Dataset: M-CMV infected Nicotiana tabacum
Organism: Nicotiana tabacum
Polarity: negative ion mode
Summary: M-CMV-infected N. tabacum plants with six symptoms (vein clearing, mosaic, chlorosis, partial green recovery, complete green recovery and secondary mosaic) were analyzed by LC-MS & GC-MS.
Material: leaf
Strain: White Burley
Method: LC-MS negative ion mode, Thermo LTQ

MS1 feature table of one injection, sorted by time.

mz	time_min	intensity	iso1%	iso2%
193.2	5.22	4.3e3	-	-
395.3	5.22	3.4e3	-	-
369.4	5.22	2.4e3	36	-
549.2	5.22	1.9e3	-	-
681.5	5.22	1.4e3	-	-
392.6	5.22	1.4e3	-	-
699.6	5.22	1.3e3	-	-
286.5	5.22	1.0e3	-	-
451.5	5.22	7.9e2	-	-
928.7	5.22	7.1e2	-	-
203.1	5.22	6.2e2	-	-
649.1	5.23	4.4e3	30	-
685.1	5.23	3.9e3	-	-
270.4	5.23	2.8e3	-	-
391.3	5.23	1.4e3	-	-
379.4	5.23	1.1e3	-	-
716.8	5.23	8.6e2	-	-
684.4	5.23	3.1e3	-	-
513.6	5.23	1.5e3	-	-
363.3	5.23	1.3e3	-	-
740.7	5.23	1.1e3	-	-
154.1	5.23	7.8e2	-	-
567.4	5.23	7.0e2	-	-
666.4	5.23	5.6e2	-	-
657.3	5.24	5.0e3	-	-
537.2	5.24	4.6e3	-	-
254.5	5.24	3.1e3	-	-
655.3	5.24	2.0e3	-	-
721.3	5.24	1.7e3	-	-
380.8	5.24	1.7e3	-	-
723.5	5.24	1.5e3	-	-
952.3	5.24	9.5e2	-	-
749.5	5.24	9.1e2	-	-
450.6	5.24	7.6e2	-	-
806.7	5.24	6.5e2	-	-
927.5	5.24	5.7e2	-	-
560.5	5.25	1.1e3	-	-
212.3	5.25	8.3e2	-	-
697.4	5.26	2.3e3	-	-
356.6	5.26	2.1e3	-	-
336.5	5.26	1.1e3	-	-
465.5	5.26	1.1e3	-	-
780.5	5.26	1.1e3	-	-
418.5	5.26	1.0e3	-	-
448.6	5.26	1.0e3	-	-
416.4	5.26	9.7e2	-	-
441.5	5.26	8.7e2	-	-
771.6	5.26	8.0e2	-	-
337.3	5.27	4.9e3	-	-
591.1	5.27	2.9e3	-	-
381.4	5.27	2.1e3	-	-
651.5	5.27	1.8e3	-	-
530.4	5.27	1.4e3	-	-
374.5	5.27	1.3e3	-	-
563.3	5.27	1.2e3	-	-
731.6	5.27	1.2e3	-	-
862.2	5.27	1.1e3	-	-
377.4	5.27	1.1e3	-	-
668.6	5.27	1.1e3	-	-
85.1	5.27	1.0e3	-	-
514.6	5.27	1.0e3	-	-
557.5	5.27	7.7e2	-	-
571.5	5.27	7.0e2	-	-
338.6	5.27	5.1e3	-	-
711.7	5.27	2.8e3	-	-
175.1	5.27	1.2e3	-	-
632.5	5.27	1.1e3	-	-
752.7	5.27	9.4e2	-	-
502.6	5.27	8.1e2	-	-
869.6	5.27	7.7e2	-	-
243.2	5.28	4.4e3	21	-
725.6	5.28	4.2e3	46	-
172.4	5.28	2.6e3	-	-
384.4	5.28	1.6e3	-	-
747.5	5.28	1.5e3	-	-
496.8	5.28	9.5e2	-	-
609.4	5.28	7.8e2	-	-
349.2	5.29	4.1e3	-	-
365.3	5.29	4.0e3	31	-
233.3	5.29	3.1e3	-	-
513.5	5.29	2.3e3	-	-
611.4	5.29	2.0e3	-	-
597.7	5.29	1.8e3	-	-
968.3	5.29	1.2e3	-	-
362.5	5.29	1.2e3	-	-
844.7	5.29	9.9e2	-	-
274.4	5.29	9.7e2	-	-
469.2	5.29	7.4e2	-	-
769.6	5.29	5.9e2	-	-
480.4	5.29	5.7e2	-	-
900.3	5.30	2.9e3	-	-
929.5	5.30	2.9e3	-	-
612.5	5.30	2.4e3	-	-
960.3	5.30	2.2e3	-	-
742.6	5.30	1.3e3	-	-
973.4	5.30	1.3e3	-	-
739.8	5.30	1.2e3	-	-
972.6	5.30	1.2e3	-	-
891.6	5.30	1.2e3	-	-
762.9	5.30	9.6e2	-	-
617.5	5.30	8.8e2	-	-
847.8	5.30	8.1e2	-	-
501.4	5.30	7.4e2	-	-
237.5	5.30	3.2e3	-	-
354.5	5.30	2.5e3	-	-
966.7	5.30	1.5e3	-	-
908.9	5.30	1.4e3	-	-
963.4	5.30	1.2e3	-	-
484.6	5.30	1.0e3	-	-
673.3	5.31	4.4e3	-	-
352.5	5.31	3.9e3	-	-
573.4	5.31	3.2e3	48	-
861.3	5.31	2.4e3	-	-
705.2	5.31	2.4e3	-	-
399.7	5.31	2.0e3	-	-
360.3	5.31	2.0e3	-	-
358.5	5.31	1.3e3	-	-
967.2	5.31	1.2e3	-	-
477.5	5.31	1.2e3	-	-
750.6	5.31	1.1e3	-	-
955.2	5.31	9.8e2	-	-
428.2	5.32	4.9e3	-	-
946.2	5.32	4.7e3	-	-
694.9	5.32	2.5e3	-	-
525.5	5.32	2.2e3	-	-
926.7	5.32	2.1e3	-	-
755.4	5.32	1.7e3	-	-
630.5	5.32	1.6e3	-	-
746.6	5.32	1.5e3	-	-
507.5	5.32	1.2e3	-	-
848.6	5.32	1.2e3	-	-
458.6	5.32	1.1e3	-	-
850.4	5.32	9.5e2	-	-
631.6	5.33	2.0e3	-	-
393.3	5.33	1.5e3	-	-
599.6	5.33	1.3e3	-	-
336.5	5.33	1.2e3	-	-
977.4	5.33	1.1e3	-	-
528.7	5.33	1.1e3	-	-
529.6	5.33	7.9e2	-	-
292.5	5.33	3.3e3	-	-
846.6	5.33	1.7e3	-	-
392.4	5.33	1.1e3	-	-
541.5	5.34	5.0e3	26	22
841.7	5.34	4.1e3	49	-
539.6	5.34	3.9e3	46	-
756.5	5.34	2.0e3	-	-
964.8	5.34	1.6e3	-	-
424.5	5.34	1.2e3	-	-
844.9	5.35	3.2e3	55	-
415.1	5.35	2.9e3	-	-
371.4	5.35	2.8e3	-	-
645.2	5.35	2.7e3	-	-
757.7	5.35	2.4e3	-	-
662.8	5.35	2.4e3	-	-
917.5	5.35	2.4e3	54	-
943.6	5.35	2.4e3	61	-
666.8	5.35	2.3e3	-	-
696.6	5.35	1.9e3	-	-
959.3	5.35	1.9e3	-	-
743.6	5.35	1.8e3	-	-
456.9	5.35	1.5e3	-	-
783.4	5.35	1.3e3	-	-
607.4	5.35	1.2e3	-	-
306.5	5.35	1.0e3	-	-
209.1	5.35	9.1e2	-	-
664.6	5.35	8.6e2	-	-
627.7	5.36	4.7e3	-	-
412.6	5.36	2.3e3	-	-
853.6	5.36	1.8e3	-	-
467.3	5.36	1.7e3	-	-
794.8	5.36	1.6e3	-	-
324.3	5.36	1.6e3	-	-
231.2	5.36	1.3e3	-	-
971.5	5.36	9.6e2	-	-
85.0	5.36	7.8e2	-	-
275.3	5.37	3.5e3	-	-
805.7	5.37	2.2e3	-	-
144.2	5.37	2.1e3	-	-
693.5	5.37	1.7e3	-	-
207.2	5.37	1.6e3	-	-
391.3	5.37	1.5e3	-	-
859.3	5.37	1.2e3	-	-
350.5	5.37	9.8e2	-	-
895.4	5.37	9.6e2	-	-
754.4	5.37	3.3e3	-	-
315.3	5.37	3.1e3	-	-
409.4	5.37	3.1e3	-	-
106.3	5.37	3.0e3	-	-
737.6	5.37	2.4e3	-	-
88.2	5.37	2.3e3	-	-
632.4	5.37	2.1e3	-	-
806.7	5.37	1.9e3	-	-
803.6	5.37	1.9e3	-	-
842.9	5.37	1.8e3	-	-
809.5	5.37	1.2e3	-	-
601.6	5.37	1.2e3	-	-
588.7	5.37	1.1e3	-	-
608.5	5.37	7.5e2	-	-
527.6	5.38	3.7e3	-	-
700.6	5.38	2.8e3	-	-
338.3	5.38	2.0e3	-	-
469.6	5.38	1.1e3	-	-
847.5	5.38	9.7e2	-	-
930.5	5.39	1.8e3	-	-
952.4	5.39	1.7e3	-	-
829.6	5.39	1.3e3	-	-
436.7	5.39	8.4e2	-	-
337.4	5.39	4.1e3	-	-
755.6	5.39	3.3e3	-	-
741.6	5.39	1.7e3	-	-
903.7	5.39	1.5e3	-	-
497.5	5.39	1.1e3	-	-
205.2	5.39	1.1e3	-	-
916.5	5.40	3.6e3	-	-
623.1	5.40	3.6e3	-	-
953.4	5.40	2.9e3	-	-
361.3	5.40	2.8e3	-	-
407.5	5.40	2.5e3	-	-
722.9	5.40	2.2e3	-	-
455.4	5.40	1.8e3	-	-
780.8	5.40	1.6e3	-	-
462.5	5.40	1.1e3	-	-
535.6	5.40	8.3e2	-	-
218.2	5.41	3.0e3	-	-
995.5	5.41	2.0e3	-	-
523.5	5.41	1.5e3	-	-
869.7	5.41	1.5e3	-	-
377.4	5.41	1.4e3	-	-
969.6	5.41	1.4e3	-	-
363.2	5.41	1.3e3	-	-
956.5	5.41	1.1e3	-	-
538.5	5.41	1.1e3	-	-
351.3	5.41	4.7e3	-	-
667.6	5.41	4.4e3	-	-
626.5	5.41	4.1e3	-	-
441.5	5.41	4.0e3	-	-
770.8	5.41	3.5e3	65	-
541.5	5.41	3.3e3	-	-
978.5	5.41	2.7e3	-	-
529.6	5.41	2.5e3	-	-
728.7	5.41	2.3e3	-	-
726.7	5.41	1.9e3	-	-
651.0	5.41	1.6e3	-	-
491.5	5.41	1.5e3	-	-
788.6	5.41	1.4e3	-	-
639.6	5.42	5.0e3	-	-
634.3	5.42	4.2e3	-	-
109.0	5.42	3.0e3	-	-
769.7	5.42	2.5e3	-	-
817.8	5.42	1.5e3	-	-
162.1	5.42	1.4e3	-	-
465.6	5.42	1.3e3	-	-
476.6	5.43	3.6e3	-	-
672.8	5.43	3.4e3	-	-
314.8	5.43	2.5e3	-	-
980.5	5.43	1.7e3	-	-
552.8	5.43	1.4e3	-	-
793.6	5.43	1.4e3	-	-
970.7	5.43	8.7e2	-	-
511.6	5.44	4.1e3	37	-
688.7	5.44	3.7e3	-	-
876.6	5.44	3.2e3	-	-
778.3	5.44	3.0e3	-	-
662.7	5.44	2.7e3	-	-
542.4	5.44	2.2e3	-	-
501.5	5.44	1.4e3	-	-
997.9	5.44	1.0e3	-	-
457.5	5.44	3.7e3	-	-
865.6	5.44	2.1e3	54	-
701.7	5.44	2.0e3	-	-
585.6	5.44	1.8e3	-	-
443.5	5.44	1.8e3	-	-
364.8	5.44	1.8e3	-	-
453.4	5.44	1.4e3	-	-
564.5	5.44	1.4e3	-	-
824.9	5.44	1.2e3	-	-
598.8	5.44	1.2e3	-	-
768.8	5.45	2.6e3	-	-
580.6	5.45	2.6e3	-	-
226.3	5.45	2.2e3	-	-
716.8	5.45	2.2e3	-	-
336.5	5.45	2.0e3	-	-
232.2	5.45	2.0e3	-	-
429.3	5.45	1.9e3	-	-
972.6	5.45	1.8e3	-	-
385.3	5.45	1.5e3	-	-
141.1	5.45	1.3e3	-	-
439.5	5.45	1.3e3	-	-
691.2	5.46	3.9e3	-	-
813.4	5.46	2.9e3	51	-
835.7	5.46	2.8e3	-	-
499.5	5.46	2.7e3	-	-
516.5	5.46	2.2e3	-	-
677.8	5.46	2.1e3	-	-
693.7	5.46	1.6e3	-	-
816.6	5.46	1.5e3	-	-
259.4	5.46	1.4e3	-	-
994.6	5.46	1.4e3	-	-
996.3	5.46	1.3e3	-	-
894.6	5.46	1.1e3	-	-
557.6	5.47	2.9e3	-	-
550.7	5.47	2.5e3	-	-
632.8	5.47	2.3e3	-	-
633.7	5.47	2.1e3	-	-
621.3	5.47	2.0e3	-	-
815.7	5.47	1.7e3	-	-
967.4	5.47	1.5e3	-	-
826.9	5.47	1.4e3	-	-
451.5	5.47	1.4e3	-	-
231.3	5.47	1.3e3	-	-
956.6	5.47	3.8e3	-	-
303.4	5.47	3.3e3	-	-
861.4	5.47	2.7e3	-	-
919.8	5.47	2.6e3	72	-
845.7	5.47	2.0e3	-	-
247.3	5.47	1.6e3	-	-
201.2	5.47	1.5e3	-	-
304.4	5.47	1.5e3	-	-
971.9	5.47	1.2e3	-	-
85.0	5.47	1.1e3	-	-
900.8	5.47	1.1e3	-	-
725.5	5.48	4.2e3	-	-
673.8	5.48	4.2e3	48	-
784.8	5.48	3.4e3	54	-
625.0	5.48	3.2e3	-	-
783.9	5.48	2.9e3	-	-
635.7	5.48	1.8e3	-	-
562.7	5.48	1.8e3	-	-
335.5	5.48	1.6e3	-	-
975.7	5.48	1.6e3	-	-
400.5	5.49	3.9e3	-	-
422.9	5.49	3.1e3	-	-
817.9	5.49	2.6e3	-	-
656.2	5.49	2.1e3	-	-
514.5	5.49	1.9e3	-	-
838.8	5.49	1.5e3	-	-
136.1	5.49	1.4e3	-	-
958.4	5.49	4.6e3	-	-
370.6	5.49	3.1e3	-	-
980.8	5.49	2.4e3	-	-
951.7	5.49	1.5e3	-	-
198.2	5.49	1.4e3	-	-
474.7	5.49	1.3e3	-	-
174.2	5.49	1.3e3	-	-
960.5	5.49	1.2e3	-	-
369.4	5.50	4.5e3	-	-
372.4	5.50	3.8e3	-	-
778.4	5.50	3.1e3	-	-
781.6	5.50	2.5e3	-	-
928.7	5.50	2.4e3	-	-
537.5	5.50	2.4e3	-	-
811.7	5.50	1.8e3	-	-
312.5	5.50	1.5e3	-	-
896.4	5.50	9.7e2	-	-
843.7	5.51	5.1e3	56	-
546.9	5.51	3.0e3	-	-
467.5	5.51	2.9e3	-	-
758.3	5.51	2.9e3	-	-
368.5	5.51	2.8e3	-	-
689.7	5.51	2.2e3	66	-
382.9	5.51	1.8e3	-	-
439.5	5.51	1.6e3	-	-
800.8	5.51	1.5e3	-	-
770.9	5.51	1.3e3	-	-
870.7	5.51	1.0e3	-	-
767.8	5.52	4.7e3	-	-
634.7	5.52	4.7e3	-	-
673.4	5.52	4.4e3	-	-
581.6	5.52	2.7e3	-	-
692.9	5.52	2.3e3	-	-
607.5	5.52	1.7e3	-	-
264.4	5.52	1.7e3	-	-
478.6	5.52	1.6e3	-	-
349.4	5.52	3.3e3	-	-
797.7	5.52	3.2e3	40	-
795.6	5.52	2.5e3	-	-
908.4	5.52	2.1e3	-	-
627.1	5.52	2.1e3	-	-
377.4	5.52	1.8e3	-	-
453.5	5.52	1.6e3	-	-
655.7	5.52	1.3e3	-	-
155.1	5.52	8.6e2	-	-
699.6	5.53	5.1e3	-	-
732.8	5.53	4.4e3	-	-
374.6	5.53	4.2e3	-	-
523.5	5.53	3.8e3	-	-
876.9	5.53	3.8e3	-	-
863.6	5.53	3.5e3	62	-
764.8	5.53	2.7e3	-	-
694.8	5.53	2.6e3	-	-
726.5	5.53	2.6e3	-	-
650.7	5.53	2.3e3	-	-
802.9	5.53	2.0e3	-	-
419.5	5.53	2.0e3	-	-
356.5	5.53	1.8e3	-	-
520.6	5.53	1.8e3	-	-
170.4	5.53	1.3e3	-	-
497.5	5.54	5.0e3	-	-
830.2	5.54	4.6e3	-	-
